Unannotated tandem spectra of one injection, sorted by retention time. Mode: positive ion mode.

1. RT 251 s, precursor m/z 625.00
low | 115.055 133.087 187.075 201.048 208.113 226.123 279.094 296.201 310.181 313.199 328.191 340.414 342.234 503.306 525.289
mid | 312.196 341.231
high | 340.227

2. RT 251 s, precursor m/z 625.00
low | 89.060 115.054 133.086 177.112 187.075 201.048 208.112 213.092 226.123 274.180 279.094 296.200 310.181 313.200 328.191 329.194 340.414 342.234 356.221 503.306 526.292
mid | 312.196 341.231 525.288
high | 340.227

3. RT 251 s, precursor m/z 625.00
low | 89.060 115.055 133.087 177.112 187.075 201.048 208.112 213.092 226.123 274.180 279.094 296.201 310.180 312.196 328.191 329.194 340.414 342.233 356.222 503.306 526.292 553.248
mid | 341.231 525.288
high | 340.227

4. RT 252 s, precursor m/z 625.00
low | 89.060 115.055 133.086 177.112 187.076 201.047 208.112 213.091 226.123 274.180 279.094 292.169 296.200 310.181 312.196 328.191 329.193 340.414 342.235 356.222 391.194 503.307 520.333 526.292
mid | 341.231 525.288
high | 340.227

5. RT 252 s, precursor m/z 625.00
low | 89.060 115.054 133.086 177.112 187.076 201.048 208.112 213.092 226.123 274.180 279.094 292.170 296.201 310.181 312.196 328.191 340.414 342.234 503.307 526.292
mid | 341.231 525.289
high | 340.227

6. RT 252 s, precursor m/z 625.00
low | 89.060 115.054 133.086 177.112 187.075 201.047 208.112 213.091 226.123 274.180 279.094 292.170 296.201 310.181 312.195 328.190 391.194 503.306 526.291
mid | 341.231 525.288
high | 340.227

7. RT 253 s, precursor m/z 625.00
low | 89.060 133.087 177.112 208.113 226.123 274.180 310.181 312.195 342.233 503.306 526.292
mid | 341.231 525.288
high | 340.227

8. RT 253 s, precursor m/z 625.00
low | 89.060 133.086 177.112 208.112 226.123 274.180 310.180 342.238 503.306 526.291
mid | 341.231 525.288
high | 340.227

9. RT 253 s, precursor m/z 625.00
low | 89.060 133.086 177.112 208.113 226.123 274.180 292.170 310.181 342.233 377.215 503.306 504.310 520.333 526.292 541.263
mid | 341.231 525.288
high | 340.228

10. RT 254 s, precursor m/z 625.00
low | 89.060 177.112 201.047 208.112 209.115 221.138 227.125 274.180 279.094 292.169 310.181 311.183 312.194 340.414 342.234 377.215 391.194 504.311 520.333 527.294 537.268 539.267 541.262 553.248 620.399
mid | 133.086 226.123 341.231 503.306 526.292
high | 340.227 525.288

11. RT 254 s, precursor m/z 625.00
low | 103.040 114.092 201.048 209.114 221.138 227.125 274.180 279.094 292.170 293.172 294.185 311.183 312.194 326.175 377.215 391.194 435.221 504.310 520.333 527.293 537.267 539.268 541.261 553.247 620.399
mid | 89.060 133.086 177.112 208.112 226.123 310.181 341.231 503.307 526.292
high | 340.227 525.288

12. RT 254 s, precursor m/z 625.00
low | 103.040 114.092 201.047 209.113 221.138 227.125 274.179 279.094 293.173 294.185 311.183 312.193 326.175 341.231 405.174 435.221 504.310 520.334 539.268 541.262 598.417 620.399
mid | 89.060 133.086 177.113 208.113 226.123 292.170 310.181 377.215 391.194 503.307 526.292 553.246
high | 340.227 525.288

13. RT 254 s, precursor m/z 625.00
low | 100.112 103.039 114.092 193.089 207.106 222.128 293.173 294.185 312.193 341.231 405.174 435.221 539.268 598.416 621.404
mid | 89.060 133.086 177.112 201.047 209.113 227.126 279.094 292.170 311.182 326.176 377.214 391.194 503.306 526.292 553.247 620.399
high | 208.112 226.123 310.180 340.227 525.288

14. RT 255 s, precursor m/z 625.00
low | 89.060 100.113 114.092 177.113 191.074 193.089 207.105 222.128 293.174 294.185 312.190 327.178 392.199 405.174 421.242 435.220 449.201 503.307 598.416
mid | 133.087 201.047 209.112 227.125 279.093 292.169 311.183 326.175 340.227 377.214 391.194 525.288 553.246 620.398
high | 208.112 226.123 310.180

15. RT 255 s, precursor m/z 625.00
low | 100.113 114.092 133.086 149.024 191.075 192.081 193.089 207.104 222.128 284.129 293.173 294.185 312.195 327.178 330.207 340.227 392.197 405.174 421.243 435.220 525.288 553.247 598.419
mid | 201.047 209.113 227.126 279.094 292.170 311.183 326.176 377.215 620.400
high | 208.112 226.123 310.181 391.194

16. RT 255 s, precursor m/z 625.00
low | 100.112 114.092 133.086 149.024 191.073 193.089 207.105 222.128 284.128 293.173 294.184 312.194 331.210 340.227 378.218 388.212 392.198 405.174 421.241 435.219 598.417 621.402
mid | 201.047 209.113 227.125 279.093 292.169 311.182 326.175 330.206 391.194 620.399
high | 208.112 226.123 310.180 377.214

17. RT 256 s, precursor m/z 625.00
low | 100.112 114.092 133.088 191.074 193.089 207.106 222.127 284.129 293.173 294.185 312.195 340.226 378.217 388.212 405.175 421.243 435.221 461.218 598.418 621.403
mid | 149.023 201.047 209.114 227.125 279.094 292.170 311.183 326.176 331.209 391.194 620.399
high | 208.112 226.123 310.181 330.206 377.215

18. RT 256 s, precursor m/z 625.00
low | 91.055 100.112 114.092 121.029 191.074 192.081 193.088 201.047 204.982 207.104 209.115 222.128 227.126 253.147 279.094 311.182 312.195 326.177 340.225 365.120 378.218 388.211 405.174 461.217 598.419 621.404
mid | 149.023 292.170 331.210 377.215 391.194 620.398
high | 208.112 226.123 310.181 330.206

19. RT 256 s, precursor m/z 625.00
low | 100.112 114.092 121.029 191.074 193.089 201.047 204.981 207.066 209.116 222.127 227.125 253.147 254.154 254.212 279.093 293.173 311.182 312.195 340.224 365.121 378.218 405.174 461.217 508.299 598.417 621.403
mid | 149.023 208.112 226.123 292.169 310.180 331.209 377.214 391.194 620.399
high | 330.206

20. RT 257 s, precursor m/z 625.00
low | 100.113 114.092 121.029 191.073 193.090 201.047 204.981 207.066 209.117 227.125 253.147 254.154 254.211 279.094 293.173 311.183 312.195 340.226 366.125 396.253 405.175 428.244 461.217 598.417 621.402
mid | 149.023 208.112 226.123 292.170 310.180 331.210 365.121 377.214 391.194 620.399
high | 330.206

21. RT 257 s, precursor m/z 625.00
low | 100.112 114.092 121.029 201.048 204.981 207.066 209.115 227.126 253.146 254.153 254.212 279.094 293.173 311.182 312.196 329.175 340.227 366.125 396.254 428.244 429.051 461.218 508.299 598.418 621.403
mid | 149.023 208.113 226.123 292.170 310.180 331.209 365.121 377.214 391.194 620.400
high | 330.207

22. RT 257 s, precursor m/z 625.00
low | 100.113 114.092 207.066 209.115 227.126 253.146 254.154 254.211 311.182 312.195 340.226 378.219 428.244 429.049 461.218 508.299 598.418 609.309
mid | 121.029 201.047 204.981 208.112 279.093 292.170 331.210 366.124 377.215 391.194 396.253 621.402
high | 149.024 226.123 310.180 330.206 365.120 620.399

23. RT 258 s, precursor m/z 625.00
low | 100.112 201.048 204.981 207.067 209.115 227.127 253.147 254.211 279.094 311.183 312.195 331.210 340.228 357.019 358.258 378.217 396.253 429.049 461.218 501.211 508.299 598.418 609.310
mid | 121.029 208.112 226.123 292.170 310.181 330.206 366.125 377.215 391.194 621.401
high | 149.024 365.121 620.399

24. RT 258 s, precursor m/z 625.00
low | 100.112 201.047 204.981 207.066 209.116 254.212 279.094 286.106 311.183 312.194 329.176 330.206 340.227 357.019 358.258 385.161 391.194 396.253 429.049 461.217 475.325 501.210 508.298 598.417 609.309 621.401
mid | 121.029 208.112 226.123 292.169 310.180 366.125 377.214 620.398
high | 149.023 365.121

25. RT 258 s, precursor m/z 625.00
low | 100.112 184.133 201.048 204.981 207.066 254.211 279.093 286.105 292.170 311.183 312.195 330.206 340.228 357.019 358.258 363.068 385.163 391.194 396.253 429.049 461.217 475.325 501.210 598.417 609.307 621.402
mid | 121.029 208.112 226.123 310.180 366.124 377.214 508.298 620.399
high | 149.023 365.120

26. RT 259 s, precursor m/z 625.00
low | 100.112 121.029 184.133 201.047 204.980 207.066 254.211 266.118 279.093 279.163 286.105 292.170 311.183 312.194 329.177 340.228 341.239 358.258 363.069 377.214 396.253 429.049 461.217 475.325 509.301 544.254 598.417
mid | 149.023 208.112 226.123 310.180 366.124 508.299 621.402
high | 365.120 620.399

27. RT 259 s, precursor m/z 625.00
low | 100.113 114.092 121.028 201.047 204.981 207.066 266.118 279.093 279.162 286.106 292.169 311.182 312.192 326.175 328.192 329.177 340.228 341.241 348.216 358.259 453.343 475.326 509.304 544.255 599.421
mid | 149.023 208.112 226.123 310.180 366.125 396.253 508.299 598.417 621.403
high | 365.120 620.399

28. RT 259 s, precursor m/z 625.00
low | 100.112 114.092 121.028 201.047 227.126 260.201 266.118 279.094 279.161 286.105 292.170 311.182 312.192 326.175 328.191 329.174 340.227 341.238 348.217 397.257 453.342 475.324 500.263 508.299 544.254 599.420
mid | 149.023 208.112 226.122 310.180 366.124 396.253 598.416 620.398 621.401
high | 365.120

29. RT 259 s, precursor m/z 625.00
low | 100.112 114.091 149.024 201.047 208.112 226.123 260.201 266.117 279.093 279.163 292.170 311.182 312.194 318.206 326.176 327.192 328.191 329.177 340.227 341.237 348.217 397.256 453.344 454.342 475.325 500.264 508.300 544.254 598.418 599.420 621.402
mid | 310.181 366.124 396.253 620.399
high | 365.121

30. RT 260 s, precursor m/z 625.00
low | 100.112 114.093 149.024 201.046 208.112 226.123 260.201 266.118 277.069 279.094 292.170 310.180 311.181 312.195 318.206 326.176 327.194 329.178 338.211 340.227 341.237 348.217 365.314 367.126 397.257 453.343 475.325 500.263 508.299 544.254 598.417 621.402
mid | 366.124 396.253 620.399
high | 365.121

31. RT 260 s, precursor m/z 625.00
low | 100.113 129.053 133.087 149.024 201.047 208.112 226.123 260.201 266.118 277.069 279.094 310.180 311.181 312.195 318.207 326.176 327.193 338.211 340.228 341.238 348.217 365.314 367.128 397.256 453.343 475.325 500.264 508.299 544.255 569.313 598.418 621.402
mid | 366.125 396.253 620.399
high | 365.121

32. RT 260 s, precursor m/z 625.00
low | 100.113 114.091 133.086 149.023 201.047 208.112 226.123 277.069 279.094 310.180 311.181 312.195 313.199 326.175 327.192 329.176 338.211 340.228 348.217 365.314 367.127 396.253 397.256 453.342 475.325 500.264 508.298 544.255 547.332 569.314 598.416 599.421 621.402
mid | 366.124 620.399
high | 365.120

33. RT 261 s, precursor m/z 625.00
low | 89.060 100.112 114.091 133.086 149.024 177.112 201.047 204.982 279.094 310.181 311.181 313.199 326.174 327.194 329.176 338.211 340.228 348.217 385.163 396.253 397.255 475.325 509.302 544.254 547.331 564.358 570.317 598.416 599.419 621.402
mid | 312.195 366.124 508.299 569.314 620.398
high | 365.120

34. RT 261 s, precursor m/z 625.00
low | 89.060 100.113 114.091 149.024 177.112 201.047 204.982 279.095 310.177 311.182 313.199 326.175 329.176 338.211 341.243 348.217 385.163 396.253 440.312 486.318 509.303 548.336 564.359 585.289 599.422
mid | 133.086 366.124 508.299 547.332 570.318 598.418 621.402
high | 312.196 365.121 569.314 620.399

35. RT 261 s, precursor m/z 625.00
low | 89.060 91.055 114.092 149.023 177.112 201.047 204.981 279.093 310.179 326.175 329.175 338.211 341.243 348.217 366.125 385.162 414.332 440.311 486.318 509.302 548.336 564.359 585.289 597.273
mid | 133.086 311.181 313.199 365.121 508.299 547.332 570.317 598.417 621.402
high | 312.195 569.314 620.399

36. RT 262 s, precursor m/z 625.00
low | 89.060 91.054 100.113 114.092 149.024 177.112 201.047 204.981 279.094 310.178 326.174 329.175 338.212 348.219 365.121 385.163 414.332 440.313 509.302 548.335 564.359 571.321 583.295 585.288 597.274 598.417 621.403
mid | 133.087 311.182 313.198 508.299 547.333 570.317 620.399
high | 312.196 569.314

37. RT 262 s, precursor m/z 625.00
low | 89.060 91.054 114.092 149.023 177.112 201.047 204.981 221.137 279.093 310.178 326.175 329.174 338.212 348.219 365.122 385.162 414.333 440.311 509.303 548.335 564.358 571.319 583.293 585.288 597.273 598.417 621.401
mid | 133.086 311.182 313.198 508.299 547.332 570.317 620.399
high | 312.195 569.314

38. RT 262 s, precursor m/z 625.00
low | 89.060 91.054 100.112 114.092 115.055 149.023 177.112 201.047 204.981 221.137 279.094 313.197 329.174 348.218 385.162 414.332 440.312 509.302 548.335 564.359 571.320 583.294 585.288 597.274 598.417 621.402
mid | 133.087 310.180 311.182 312.195 338.211 508.300 547.332 570.317 620.399
high | 569.314

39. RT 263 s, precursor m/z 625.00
low | 89.060 91.054 114.092 149.023 177.112 201.047 204.981 221.137 279.094 310.179 311.182 313.197 329.176 339.215 348.218 385.162 414.332 429.049 440.312 508.299 509.303 548.335 564.359 571.319 583.295 585.288 597.273 598.417 621.402
mid | 133.087 312.195 338.211 547.332 570.317 620.399
high | 569.314

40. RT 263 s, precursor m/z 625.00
low | 89.060 114.092 149.023 177.112 184.133 201.047 204.981 221.138 265.163 279.094 310.180 311.182 312.195 313.195 328.191 329.175 330.206 338.211 339.215 385.162 508.299 509.301 548.335 564.359 565.362 569.555 571.319 585.288 597.273 598.418 620.399 621.402
mid | 133.086 547.332 570.317
high | 569.314

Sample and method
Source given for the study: cover crops
Method: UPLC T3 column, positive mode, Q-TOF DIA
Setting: hydroponic
Material: root exudate
Data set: CoverCrop RootExudates LCMS/MS DIA
